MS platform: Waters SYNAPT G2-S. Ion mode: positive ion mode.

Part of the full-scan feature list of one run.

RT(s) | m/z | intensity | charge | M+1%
174 | 195.174 | 8.0e3 | - | -
174 | 427.169 | 6.0e3 | - | -
174 | 389.216 | 5.6e3 | 1 | 23
174 | 107.085 | 3.7e3 | 1 | 12
174 | 135.117 | 2.6e3 | - | -
174 | 447.090 | 2.4e3 | - | -
174 | 235.166 | 2.0e3 | - | -
174 | 371.206 | 1.6e3 | - | -
174 | 525.129 | 1.5e3 | - | -
174 | 240.159 | 1.2e3 | - | -
174 | 442.127 | 8.6e2 | - | -
174 | 473.168 | 8.5e2 | - | -
174 | 429.170 | 7.5e2 | - | -
174 | 443.134 | 7.0e2 | - | -
174 | 223.094 | 6.7e2 | - | -
174 | 487.194 | 5.0e2 | - | -
175 | 387.162 | 4.2e3 | 1 | 17
175 | 203.128 | 1.8e3 | 1 | 16
175 | 185.117 | 1.4e3 | - | -
175 | 149.132 | 1.2e3 | - | -
175 | 157.122 | 9.9e2 | - | -
175 | 214.085 | 8.4e2 | - | -
175 | 137.132 | 8.2e2 | - | -
175 | 403.131 | 7.8e2 | - | -
175 | 318.143 | 7.5e2 | - | -
175 | 115.054 | 5.4e2 | - | -
175 | 285.129 | 5.3e2 | - | -
175 | 237.111 | 3.9e2 | - | -
176 | 346.222 | 4.3e3 | - | -
176 | 471.089 | 2.5e3 | - | -
176 | 449.107 | 1.6e3 | - | -
176 | 293.149 | 9.0e2 | - | -
176 | 267.157 | 8.1e2 | - | -
176 | 382.201 | 7.7e2 | - | -
176 | 213.160 | 7.0e2 | - | -
176 | 255.065 | 6.2e2 | - | -
176 | 317.101 | 6.0e2 | - | -
176 | 233.116 | 5.2e2 | - | -
176 | 321.166 | 5.1e2 | - | -
176 | 228.159 | 4.4e2 | - | -
176 | 230.139 | 4.0e2 | - | -
177 | 226.143 | 4.8e3 | - | -
177 | 311.160 | 2.9e3 | - | -
177 | 345.151 | 6.9e2 | - | -
177 | 225.149 | 4.2e2 | - | -
177 | 151.039 | 3.9e2 | - | -
178 | 412.196 | 4.7e3 | - | -
178 | 151.075 | 2.6e3 | - | -
178 | 349.089 | 2.0e3 | - | -
178 | 251.139 | 1.2e3 | - | -
178 | 207.100 | 9.4e2 | - | -
178 | 394.196 | 8.8e2 | - | -
178 | 225.123 | 6.6e2 | - | -
178 | 320.153 | 4.4e2 | - | -
178 | 321.144 | 4.1e2 | - | -
178 | 239.139 | 4.1e2 | - | -
180 | 130.050 | 5.4e3 | - | -
180 | 266.138 | 4.5e3 | 1 | 20
180 | 308.152 | 3.4e3 | - | -
180 | 111.080 | 1.4e3 | - | -
180 | 149.096 | 1.3e3 | - | -
180 | 330.134 | 1.3e3 | - | -
180 | 109.065 | 9.8e2 | - | -
180 | 269.172 | 8.1e2 | - | -
180 | 297.168 | 7.1e2 | - | -
180 | 267.133 | 6.8e2 | - | -
180 | 221.117 | 6.3e2 | - | -
180 | 374.253 | 6.1e2 | - | -
180 | 225.109 | 6.1e2 | - | -
180 | 182.118 | 4.7e2 | - | -
180 | 263.126 | 4.7e2 | - | -
180 | 249.111 | 4.5e2 | - | -
181 | 125.096 | 3.3e3 | - | -
181 | 167.107 | 2.9e3 | 1 | 14
181 | 139.111 | 2.4e3 | - | -
181 | 264.121 | 2.3e3 | - | -
181 | 191.143 | 2.2e3 | - | -
181 | 275.091 | 1.1e3 | - | -
181 | 407.167 | 1.0e3 | - | -
181 | 265.106 | 9.8e2 | - | -
181 | 181.122 | 9.6e2 | - | -
181 | 195.136 | 7.4e2 | - | -
181 | 137.096 | 6.9e2 | - | -
181 | 330.228 | 6.7e2 | - | -
181 | 221.154 | 6.5e2 | - | -
181 | 231.137 | 6.2e2 | - | -
181 | 194.082 | 5.6e2 | - | -
181 | 248.128 | 5.1e2 | - | -
181 | 275.127 | 4.1e2 | - | -
182 | 447.091 | 3.6e3 | 1 | 25
182 | 209.154 | 1.5e3 | - | -
182 | 269.136 | 9.5e2 | - | -
182 | 344.244 | 7.6e2 | - | -
182 | 385.185 | 7.5e2 | - | -
183 | 237.149 | 4.7e3 | - | -
183 | 251.161 | 2.9e3 | - | -
183 | 219.138 | 2.2e3 | - | -
183 | 211.169 | 1.0e3 | - | -
183 | 266.174 | 6.7e2 | - | -
184 | 419.132 | 8.0e3 | 1 | 24
